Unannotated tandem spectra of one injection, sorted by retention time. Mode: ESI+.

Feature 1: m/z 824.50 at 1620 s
Major (above 30% of base peak): 575.507, 576.504, 801.610, 802.575, 803.582, 805.590, 809.582, 811.298, 812.585, 813.610, 814.566, 815.582, 816.584, 817.591, 818.586, 819.575, 820.586, 821.582

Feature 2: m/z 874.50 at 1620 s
Moderate (10-30%): 603.538, 856.590
Major (above 30% of base peak): 575.503, 576.509, 599.506, 601.523, 602.523, 627.536, 628.540, 842.607, 855.567, 857.523, 858.524, 859.544, 860.612, 861.596, 862.612, 863.586

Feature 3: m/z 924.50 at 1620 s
Moderate (10-30%): 625.509, 629.537, 651.532, 887.561, 900.556, 902.535, 904.589, 905.555, 912.590, 919.561, 921.496, 922.497
Major (above 30% of base peak): 627.536, 628.539, 901.543, 909.547, 910.552, 911.562

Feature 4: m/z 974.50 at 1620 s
Major (above 30% of base peak): 617.518, 951.507, 952.578, 954.637, 956.517, 957.663, 958.649, 959.190, 959.573, 959.678, 961.571, 963.464, 964.490, 964.597, 965.483, 969.662, 971.551, 972.614

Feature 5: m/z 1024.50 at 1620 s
Moderate (10-30%): 1000.614, 1002.677, 1003.175, 1007.765, 1018.729
Major (above 30% of base peak): 1001.168, 1004.646, 1005.652, 1006.660, 1007.666, 1012.129, 1013.642, 1016.634, 1017.120, 1018.649, 1020.656, 1022.616, 1022.680

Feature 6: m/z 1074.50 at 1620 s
Moderate (10-30%): 1011.579, 1053.618, 1056.586, 1058.629, 1060.635, 1061.642, 1062.632, 1065.023, 1065.859, 1066.708, 1067.570, 1068.453, 1070.647, 1072.180, 1072.651
Major (above 30% of base peak): 1067.653, 1068.635, 1069.653

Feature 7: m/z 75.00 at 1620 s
Minor (below 10%): 58.064, 68.049, 71.052
Moderate (10-30%): 60.056, 70.064
Major (above 30% of base peak): 59.059, 69.044

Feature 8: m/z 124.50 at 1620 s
Minor (below 10%): 59.050, 65.037, 70.065, 73.064, 77.038, 80.047, 81.063, 104.107, 108.074, 109.074, 114.063, 121.027, 122.093
Moderate (10-30%): 59.072, 72.080, 119.087
Major (above 30% of base peak): 58.064, 118.085

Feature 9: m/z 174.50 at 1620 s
Moderate (10-30%): 58.065, 60.079, 70.065, 91.053, 100.074, 103.038, 107.048, 118.086, 135.092, 149.023, 157.097, 158.154, 160.099, 163.039, 163.118, 171.109
Major (above 30% of base peak): 135.044, 162.114

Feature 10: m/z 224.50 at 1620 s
Moderate (10-30%): 58.066, 67.055, 77.038, 79.055, 81.070, 119.086, 129.070, 145.103, 159.067, 206.164, 222.116
Major (above 30% of base peak): 91.055, 93.071, 121.066, 149.024, 165.055, 205.160, 220.186

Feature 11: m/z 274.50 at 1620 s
Minor (below 10%): 57.070, 93.071, 109.102, 121.101, 123.117, 135.118, 137.133, 205.084, 245.227, 251.202, 258.111, 261.224
Moderate (10-30%): 67.055, 81.070, 95.086, 150.027, 263.237
Major (above 30% of base peak): 149.024

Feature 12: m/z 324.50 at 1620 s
Moderate (10-30%): 81.069, 95.085, 114.892, 155.106, 165.124, 245.228, 251.046, 269.138, 279.230, 280.234, 297.240, 317.268
Major (above 30% of base peak): 112.895, 263.235, 281.248, 282.248, 299.255, 301.141

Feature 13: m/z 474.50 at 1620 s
Major (above 30% of base peak): 341.020, 415.364, 419.363, 429.092, 430.088, 431.360, 433.370, 439.363, 441.371, 443.393, 445.121, 446.131, 457.375, 459.381, 461.387, 462.401, 469.402, 471.430

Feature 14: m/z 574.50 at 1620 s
Moderate (10-30%): 391.360, 403.361, 523.452, 533.464, 541.466, 543.481, 550.634, 551.470, 558.465, 562.496, 563.434, 569.437, 571.439
Major (above 30% of base peak): 279.236, 557.461, 559.475, 560.479, 561.489

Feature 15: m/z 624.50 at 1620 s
Moderate (10-30%): 279.234, 281.249, 559.475, 575.471, 578.492, 579.499, 595.498, 601.494, 609.457, 613.429, 616.467, 621.492
Major (above 30% of base peak): 577.487, 615.457, 617.477, 618.482, 619.491, 620.497

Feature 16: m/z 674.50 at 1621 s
Moderate (10-30%): 639.463, 651.388, 653.537, 654.415, 664.457, 672.414
Major (above 30% of base peak): 184.075, 651.528, 653.408, 655.437, 656.438, 657.448, 658.444, 659.431, 661.454, 663.451, 669.360, 671.407

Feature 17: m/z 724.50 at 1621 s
Minor (below 10%): 185.077, 664.467, 680.441, 704.554, 713.506, 715.366, 717.377, 717.543, 719.387, 720.563, 721.517, 722.427
Moderate (10-30%): 701.410, 703.570, 719.568
Major (above 30% of base peak): 184.075, 701.565, 702.568

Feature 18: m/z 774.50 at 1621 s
Moderate (10-30%): 752.602, 766.576, 768.560
Major (above 30% of base peak): 184.075, 750.590, 753.608, 755.538, 757.368, 757.571, 758.237, 758.575, 759.247, 761.394, 761.583, 762.585, 763.580, 765.553, 771.546

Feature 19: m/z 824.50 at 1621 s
Moderate (10-30%): 549.489, 552.537, 566.542, 568.527, 800.600, 802.602, 804.610, 811.581, 812.582, 816.579
Major (above 30% of base peak): 575.505, 576.507, 801.613, 803.595, 813.601, 815.554, 817.616, 818.603

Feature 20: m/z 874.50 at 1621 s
Moderate (10-30%): 600.508, 602.520, 623.505, 858.519, 860.518, 861.600, 862.581, 874.488
Major (above 30% of base peak): 575.503, 576.507, 599.502, 601.515, 603.531, 627.532, 628.530, 857.518, 859.538, 860.592

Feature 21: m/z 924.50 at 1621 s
Minor (below 10%): 652.546, 905.521, 907.542
Moderate (10-30%): 625.528, 629.549, 651.537, 887.564, 888.570, 901.527, 904.593, 905.600, 910.555, 911.556, 912.561, 921.487
Major (above 30% of base peak): 627.540, 628.544, 909.554

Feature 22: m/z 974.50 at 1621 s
Major (above 30% of base peak): 951.546, 951.910, 953.588, 954.627, 955.525, 956.573, 956.884, 958.037, 958.622, 961.086, 961.563, 963.483, 964.477, 967.583, 968.529, 969.089, 971.576, 972.338

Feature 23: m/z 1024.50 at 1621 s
Major (above 30% of base peak): 1004.070, 1004.634, 1005.653, 1006.666, 1007.350, 1007.695, 1008.402, 1009.729, 1011.586, 1014.559, 1015.253, 1016.612, 1017.598, 1020.369, 1020.633, 1021.458, 1022.048, 1022.666

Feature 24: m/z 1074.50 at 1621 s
Moderate (10-30%): 1046.127, 1052.772, 1053.625, 1054.583, 1055.638, 1056.650, 1057.615, 1059.656, 1061.628, 1062.641, 1063.128, 1069.338, 1069.648, 1070.856, 1071.946, 1072.503
Major (above 30% of base peak): 1067.633, 1068.645

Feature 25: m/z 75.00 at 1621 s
Minor (below 10%): 55.052, 56.047, 61.037, 72.080
Moderate (10-30%): 60.056, 70.063
Major (above 30% of base peak): 59.059, 69.043

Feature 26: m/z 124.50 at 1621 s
Minor (below 10%): 65.038, 71.060, 72.080, 73.064, 79.051, 80.048, 91.053, 93.059, 108.070, 114.064, 119.088, 121.028, 121.088, 122.092
Moderate (10-30%): 59.072, 70.064
Major (above 30% of base peak): 58.065, 118.085

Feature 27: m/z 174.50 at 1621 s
Minor (below 10%): 58.065, 60.080, 70.065, 102.089, 141.073, 160.096, 161.098
Moderate (10-30%): 85.027, 103.038, 107.049, 118.086, 135.094, 149.023, 157.096, 158.154, 163.118
Major (above 30% of base peak): 135.045, 162.113

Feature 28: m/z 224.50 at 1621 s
Moderate (10-30%): 58.066, 77.039, 79.056, 90.978, 119.051, 159.067, 166.058, 202.181, 206.163, 219.176, 220.182, 222.115
Major (above 30% of base peak): 91.055, 93.071, 121.065, 149.025, 165.058, 205.160

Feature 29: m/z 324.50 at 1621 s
Moderate (10-30%): 135.115
Major (above 30% of base peak): 112.894, 122.926, 195.121, 203.056, 205.128, 232.897, 245.223, 280.241, 281.249, 282.253, 297.148, 301.140, 302.147, 305.156, 309.128, 317.115, 321.129

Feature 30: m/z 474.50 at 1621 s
Moderate (10-30%): 73.048, 112.896, 342.017, 369.128, 430.098, 431.082, 453.207, 459.365, 463.379, 465.364
Major (above 30% of base peak): 147.064, 207.036, 221.086, 341.015, 429.093, 445.123, 446.119, 447.118

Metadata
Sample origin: Homo sapiens
Mass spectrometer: TripleTOF 5600+
Sample: method: SWATH positive mode; clinical group: NASH with hepatocellular carcinoma; material: serum
Dataset: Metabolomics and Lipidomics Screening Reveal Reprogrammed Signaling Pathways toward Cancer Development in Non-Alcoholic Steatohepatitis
